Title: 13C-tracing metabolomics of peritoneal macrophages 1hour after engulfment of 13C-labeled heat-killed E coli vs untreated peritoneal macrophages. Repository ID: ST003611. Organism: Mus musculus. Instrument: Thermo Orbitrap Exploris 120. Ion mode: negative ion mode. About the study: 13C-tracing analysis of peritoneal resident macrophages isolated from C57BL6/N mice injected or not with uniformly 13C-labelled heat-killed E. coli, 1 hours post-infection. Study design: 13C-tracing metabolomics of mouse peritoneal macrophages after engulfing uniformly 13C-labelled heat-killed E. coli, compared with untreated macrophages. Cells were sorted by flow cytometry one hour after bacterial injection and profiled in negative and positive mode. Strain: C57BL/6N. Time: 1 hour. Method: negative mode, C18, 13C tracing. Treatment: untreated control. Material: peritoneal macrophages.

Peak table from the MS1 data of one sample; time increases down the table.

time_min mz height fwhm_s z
2.92 175.061 1.0e5 6 -
2.92 706.575 9.9e4 1 -
2.92 365.138 9.2e4 3 -
2.92 843.595 9.1e4 2 -
2.93 389.273 1.3e5 1 -
2.93 271.192 1.0e5 4 -
2.93 383.317 9.6e4 3 -
2.93 738.629 9.0e4 5 -
2.93 200.986 9.5e4 2 -
2.93 143.108 9.4e4 2 -
2.94 79.957 1.2e5 3 -
2.94 95.952 1.0e5 4 -
2.94 183.066 9.7e4 8 -
2.94 451.292 9.5e4 4 -
2.94 680.478 3.8e5 55 -
2.94 597.529 1.9e5 6 -
2.94 357.192 1.1e5 5 -
2.94 738.541 9.2e4 10 -
2.95 155.035 1.2e5 6 -
2.95 185.155 1.1e5 2 -
2.95 199.134 1.0e5 2 -
2.95 287.150 8.3e4 5 -
2.95 78.919 8.5e5 6 -
2.95 68.996 8.2e5 39 -
2.95 761.535 2.9e5 9 1
2.95 187.134 1.2e5 2 -
2.95 597.350 1.1e5 6 -
2.95 341.270 9.5e4 2 -
2.95 403.325 9.3e4 3 -
2.96 306.201 1.4e5 14 -
2.96 215.129 1.1e5 3 -
2.96 311.157 1.1e5 2 -
2.96 747.566 1.0e5 2 -
2.96 212.979 9.9e4 7 -
2.96 305.249 3.9e5 2 -
2.96 389.288 2.9e5 4 -
2.96 365.250 1.5e5 9 -
2.96 239.093 1.2e5 6 -
2.96 641.572 1.1e5 4 -
2.96 160.070 1.0e5 5 -
2.96 367.216 1.5e5 15 -
2.96 285.134 1.2e5 9 -
2.96 595.370 9.7e4 2 -
2.96 741.527 9.4e4 3 -
2.97 284.290 2.6e5 1 -
2.97 661.560 1.8e5 1 1
2.97 173.118 9.8e4 7 -
2.97 677.449 9.4e4 3 -
2.97 129.056 9.0e5 8 -
2.97 389.341 1.5e5 6 -
2.97 558.402 1.4e5 5 -
2.97 282.283 1.3e5 1 -
2.97 611.330 1.2e5 7 -
2.98 538.387 1.6e5 5 -
2.98 465.431 1.5e5 4 -
2.98 369.268 1.4e5 5 -
2.98 229.144 1.3e5 7 -
2.98 779.572 1.2e5 5 -
2.98 405.304 1.2e5 7 -
2.98 767.519 8.7e4 2 -
2.98 366.222 2.2e5 2 -
2.98 212.979 1.1e5 5 -
2.98 411.348 1.0e5 2 -
2.98 146.035 9.3e4 5 -
2.98 301.166 9.3e4 9 -
2.98 111.045 8.9e4 6 -
2.98 269.103 8.8e4 4 -
2.99 79.957 1.2e5 3 -
2.99 283.137 1.1e5 6 -
2.99 481.302 1.1e5 2 -
2.99 656.459 1.1e5 5 -
2.99 135.042 1.0e5 3 -
2.99 545.389 9.1e4 2 -
3.00 790.537 4.3e5 6 1
3.00 403.265 1.0e5 1 -
3.00 289.129 9.5e4 5 -
3.00 351.122 9.4e4 2 -
3.00 278.188 9.1e4 2 -
3.00 213.113 1.6e5 11 -
3.00 365.249 1.2e5 4 -
3.00 203.056 1.1e5 6 -
3.00 242.176 2.6e5 2 -
3.00 872.694 1.2e5 3 -
3.00 83.050 1.1e5 3 -
3.00 199.134 8.6e4 2 -
3.01 341.270 6.0e5 2 1
3.01 367.269 3.5e5 19 -
3.01 185.155 1.2e5 2 -
3.01 687.579 1.1e5 5 -
3.01 259.082 1.1e5 2 -
3.01 128.010 1.6e5 29 -
3.01 285.134 1.0e5 3 -
3.01 140.986 9.1e4 2 -
3.02 389.282 1.4e5 4 -
3.02 222.125 1.2e5 7 -
3.02 114.949 1.0e5 3 -
3.02 182.010 1.0e5 6 -
3.02 189.040 9.0e4 4 -
3.02 307.195 1.6e5 21 -
3.02 393.313 1.3e5 3 -
3.02 192.083 1.3e5 3 -
3.02 241.145 1.2e5 4 -
3.02 240.081 1.1e5 3 -
3.02 202.970 1.0e5 5 -
3.03 797.533 2.1e5 6 1
3.03 185.075 1.4e5 15 -
3.03 279.233 1.3e5 3 -
3.03 339.291 1.1e5 7 -
3.03 283.155 8.5e4 3 -
3.03 97.328 3.0e5 2 -
3.03 79.957 1.4e5 3 -
3.03 351.203 9.9e4 2 -
3.03 343.267 9.6e4 2 -
3.03 331.176 8.7e4 4 -
3.04 83.025 8.2e5 1 -
3.04 145.087 1.7e5 5 -
3.04 65.014 1.3e5 5 -
3.04 331.140 1.0e5 8 -
3.04 325.167 9.6e4 4 -
3.04 558.402 9.3e4 1 -
3.04 174.049 1.1e5 13 -
3.05 369.268 1.3e5 5 -
3.05 342.199 8.2e4 2 -
3.05 766.515 1.4e5 3 -
3.05 240.077 1.3e5 12 -
3.05 871.570 3.2e5 6 -
3.06 155.035 1.2e5 5 -
3.06 95.952 1.0e5 2 -
3.06 147.019 9.8e4 5 -
3.06 468.282 1.8e5 6 -
3.06 128.933 1.5e5 21 -
3.06 313.239 1.2e5 17 -
3.07 897.813 3.7e5 2 -
3.07 342.178 2.4e5 3 -
3.07 397.254 2.0e5 7 -
3.07 590.339 1.7e5 11 -
3.07 515.282 1.7e5 5 -
3.07 313.192 1.5e5 3 -
3.07 307.095 1.4e5 19 -
3.07 65.170 6.0e5 1 -
3.07 533.455 5.7e5 2 1
3.07 315.254 3.5e5 2 -
3.07 133.992 3.2e5 4 -
3.07 271.286 2.1e5 2 -
3.07 341.137 1.8e5 4 -
3.07 283.119 1.4e5 7 -
3.07 542.300 1.3e5 2 -
3.07 138.971 1.3e5 1 -
3.07 755.527 1.2e5 2 -
3.07 137.987 1.2e5 19 -
3.07 79.957 9.8e4 1 -
3.07 239.092 9.8e4 2 -
3.07 91.317 9.1e4 2 -
3.07 116.035 8.9e4 6 -
3.08 495.318 1.0e6 2 1
3.08 485.271 5.7e5 30 -
3.08 355.158 5.3e5 2 -
3.08 807.603 3.5e5 3 1
3.08 588.528 3.3e5 2 -
3.08 641.591 3.3e5 4 1
3.08 128.035 3.1e5 5 -
3.08 443.260 2.3e5 4 -
3.08 621.404 1.8e5 2 -
3.08 235.112 1.8e5 7 -
3.08 793.558 1.7e5 7 -
3.08 258.240 1.3e5 2 -
3.08 341.180 1.2e5 3 -
3.08 78.919 8.4e5 14 -
3.08 337.236 6.0e5 4 1
3.08 301.239 5.7e5 2 -
3.08 256.227 4.9e5 1 -
3.08 161.914 4.5e5 3 -
3.08 789.592 3.5e5 2 1
3.08 557.497 3.2e5 2 -
3.08 215.056 2.4e5 4 -
3.08 353.200 2.1e5 8 -
3.08 276.054 1.7e5 4 -
3.08 777.563 1.5e5 18 -
3.08 337.206 1.5e5 21 -
3.08 146.383 1.3e5 2 -
3.08 731.436 1.3e5 14 -
3.08 196.843 1.2e5 3 -
3.08 323.127 1.1e5 2 -
3.08 295.095 1.1e5 6 -
3.09 80.917 1.0e6 5 -
3.09 180.034 7.5e5 45 -
3.09 561.438 7.5e5 4 1
3.09 913.581 5.4e5 5 1
3.09 596.348 3.3e5 21 -
3.09 446.170 2.9e5 7 -
3.09 199.007 2.7e5 4 -
3.09 898.816 2.5e5 2 -
3.09 126.936 2.5e5 5 -
3.09 369.259 2.3e5 14 -
3.09 663.506 1.9e5 2 -
3.09 429.213 1.8e5 4 -
3.09 301.129 1.7e5 4 -
3.09 317.251 1.6e5 2 -
3.09 409.163 1.6e5 2 -
3.09 393.169 1.6e5 4 -
3.09 343.177 1.4e5 7 -
3.09 293.080 1.4e5 2 -
3.09 160.937 1.3e5 5 -
3.09 340.210 1.3e5 3 -
3.09 235.137 1.2e5 17 -
3.09 277.184 5.5e5 76 -
3.09 110.976 2.6e5 18 -
3.09 571.326 2.4e5 4 -
3.09 872.574 2.2e5 5 -
3.09 289.129 1.5e5 2 -
3.09 290.775 1.5e5 14 -
3.09 328.184 1.2e5 22 -
3.09 315.181 1.1e5 5 -
3.09 741.507 2.3e5 12 -
3.09 148.953 2.0e5 6 -
3.09 245.067 1.4e5 4 -
3.09 183.066 1.3e5 5 -
3.09 294.183 1.2e5 2 -
3.09 175.061 1.0e5 4 -
3.09 397.163 8.9e4 4 -
3.10 393.296 2.5e5 8 -
3.10 885.551 1.7e5 4 -
3.10 79.957 1.4e5 4 -
3.10 202.970 1.3e5 2 -
3.10 299.114 9.2e4 4 -
3.10 239.092 9.1e4 3 -
3.10 821.566 1.5e5 6 -
3.10 127.076 1.2e5 4 -
3.10 701.513 1.1e5 5 -
3.10 283.137 1.0e5 2 -
3.11 655.456 3.0e5 40 -
3.11 534.354 1.9e5 17 -
3.11 481.331 1.9e5 5 -
3.11 65.015 1.2e5 10 -
3.11 746.561 1.1e5 7 -
3.11 381.338 1.0e5 5 -
3.11 725.532 1.0e5 2 -
3.11 487.268 2.8e5 14 -
3.11 513.356 2.6e5 11 -
3.11 681.480 2.1e5 11 -
3.11 618.484 1.6e5 3 -
3.11 365.249 1.6e5 21 -
3.11 341.270 1.3e5 2 -
3.11 762.508 1.2e5 9 -
3.11 369.301 1.2e5 11 -
3.11 187.134 9.8e4 3 -
3.12 537.489 2.1e5 2 1
3.12 587.453 1.9e5 1 -
3.12 752.558 1.5e5 2 -
3.12 563.505 1.5e5 1 -
3.12 766.516 1.1e5 3 -
3.12 337.312 9.5e4 2 -
3.12 343.213 9.5e4 2 -
3.12 377.237 8.6e5 2 1
3.12 392.309 5.8e5 26 -
3.12 755.641 4.9e5 2 1
3.12 317.225 3.9e5 2 -
3.12 521.334 2.1e5 1 -
3.12 67.950 1.5e5 1 -
3.12 178.067 1.3e5 12 -
3.12 271.191 9.5e4 3 -
3.13 443.356 2.6e5 2 -
3.13 168.989 2.2e5 34 -
3.13 363.252 1.6e5 1 -
3.13 95.952 1.0e5 12 -
3.13 633.459 1.4e5 14 -
3.13 369.268 1.2e5 3 -
3.13 445.336 1.1e5 16 -
3.13 125.061 1.1e5 5 -
3.13 699.497 1.0e5 2 -
3.13 211.134 1.0e5 4 -
3.13 489.362 1.0e5 10 -
3.13 83.050 9.9e4 17 -
3.13 487.346 9.7e4 14 -
3.14 389.292 5.4e5 11 -
3.14 249.153 4.3e5 61 -
3.14 269.212 1.5e5 18 -
3.14 473.367 1.0e5 6 -
3.14 276.030 9.0e4 4 -
3.14 135.971 4.7e5 73 -
3.14 342.173 1.5e5 7 -
3.14 817.579 1.3e5 16 -
3.14 293.080 1.0e5 11 -
3.14 173.118 9.4e4 2 -
3.14 547.422 2.2e5 3 -
3.14 217.108 1.5e5 2 -
3.14 301.166 1.0e5 7 -
3.14 189.040 8.6e4 2 -
3.15 536.406 1.7e5 20 -
3.15 389.322 4.6e5 16 -
3.16 321.211 1.3e5 10 -
3.16 501.398 1.2e5 19 -
3.16 261.098 8.7e4 2 -
3.16 465.307 1.8e5 12 -
3.16 847.626 1.1e5 7 -
3.16 289.129 9.7e4 5 -
3.17 818.592 5.0e5 34 -
3.17 459.351 3.4e5 17 -
3.17 535.413 3.2e5 34 -
3.17 339.327 3.1e5 4 -
3.17 97.328 2.3e5 6 -
3.17 267.233 1.3e5 2 -
3.17 597.350 1.3e5 11 -
3.17 505.375 1.2e5 8 -
3.17 329.161 1.2e5 13 -
3.17 755.527 1.0e5 2 -
3.17 305.216 1.0e5 11 -
3.17 835.533 9.8e4 4 -
3.17 182.010 9.4e4 4 -
3.17 730.540 9.1e4 5 -
3.17 80.280 8.6e4 18 -
3.17 804.576 8.5e4 2 -
3.17 80.917 8.3e5 5 -
3.17 353.306 1.6e5 2 -
3.17 793.580 1.4e5 6 -
3.17 551.363 1.3e5 22 -
3.17 767.521 1.2e5 16 -
3.17 200.986 9.5e4 3 -
3.17 295.137 8.9e4 6 -
3.18 126.905 1.7e5 6 -
3.18 344.175 1.2e5 5 -
3.18 369.268 1.2e5 4 -
3.18 801.566 1.1e5 2 -
3.18 119.926 1.1e5 11 -
3.18 196.843 1.1e5 8 -
3.18 514.359 8.8e4 3 -
3.18 211.098 8.7e4 4 -
3.18 389.326 5.2e5 22 -
3.18 365.343 3.3e5 4 -
3.18 436.283 1.5e5 11 -
3.18 687.579 1.0e5 5 -
3.18 307.264 4.7e5 2 1
3.18 240.081 8.9e4 4 -
3.19 199.170 1.5e5 34 -
3.19 393.277 1.2e5 2 -
3.19 134.047 1.0e5 3 -
3.20 682.591 9.8e4 7 -
3.20 367.216 1.7e5 33 -
3.20 417.322 1.2e5 2 -
3.20 460.355 1.0e5 5 -
3.20 342.199 9.4e4 2 -
3.20 539.326 9.3e4 9 -
3.21 704.569 7.9e5 29 -
3.21 389.296 4.7e5 6 -
3.21 487.419 1.2e5 14 -
3.21 79.957 1.2e5 2 -
3.21 192.083 1.0e5 9 -
3.21 395.293 9.9e4 2 -
3.21 367.232 8.4e4 2 -
3.21 389.273 8.2e4 2 -
3.21 433.333 3.0e5 2 -
3.21 703.600 1.7e5 5 -
3.21 325.167 1.2e5 5 -
3.21 842.592 1.0e5 7 -
3.21 738.540 1.0e5 2 -
3.21 311.157 1.0e5 8 -
3.21 728.524 9.9e4 6 -
3.21 641.573 9.9e4 6 -
3.21 365.137 8.6e4 4 -
3.22 285.134 1.0e5 6 -
3.22 612.385 1.0e5 12 -
3.22 450.297 9.5e4 3 -
3.22 475.382 9.1e4 5 -
3.22 407.266 8.7e4 6 -
3.23 790.561 3.1e5 8 -
3.23 313.078 1.5e5 2 -
3.23 381.168 1.1e5 2 -
3.23 486.274 1.6e5 6 -
3.23 558.401 9.3e4 3 -
3.23 594.375 2.9e5 34 -
3.23 645.131 1.3e5 1 -
3.23 451.325 1.2e5 18 -
3.23 417.322 8.8e4 1 -
3.24 389.287 1.2e5 4 -
3.24 377.299 9.2e4 10 -
3.24 295.095 8.6e4 7 -
3.24 599.544 4.9e5 3 1
3.24 203.093 1.1e5 2 -
3.24 355.286 9.7e4 1 -
3.25 721.502 2.9e5 8 -
3.25 846.622 2.1e5 18 -
3.25 365.237 1.5e5 3 -
3.25 804.612 1.2e5 20 -
3.25 278.188 1.1e5 6 -
3.25 701.513 1.0e5 4 -
3.25 125.061 9.2e4 11 -
3.25 297.280 2.2e5 2 -
3.25 79.957 9.6e4 4 -
3.25 752.557 8.7e4 6 -
3.26 173.046 9.3e5 14 -
3.26 761.516 1.4e5 12 -
3.26 397.163 1.0e5 6 -
3.26 112.015 9.4e4 2 -
3.26 603.448 9.3e4 7 -
3.26 730.540 8.9e4 3 -
3.26 97.328 2.0e5 2 -
3.26 453.395 1.9e5 4 -
3.26 72.993 1.1e5 6 -
3.26 755.527 1.0e5 12 -
3.26 365.253 9.8e4 2 -
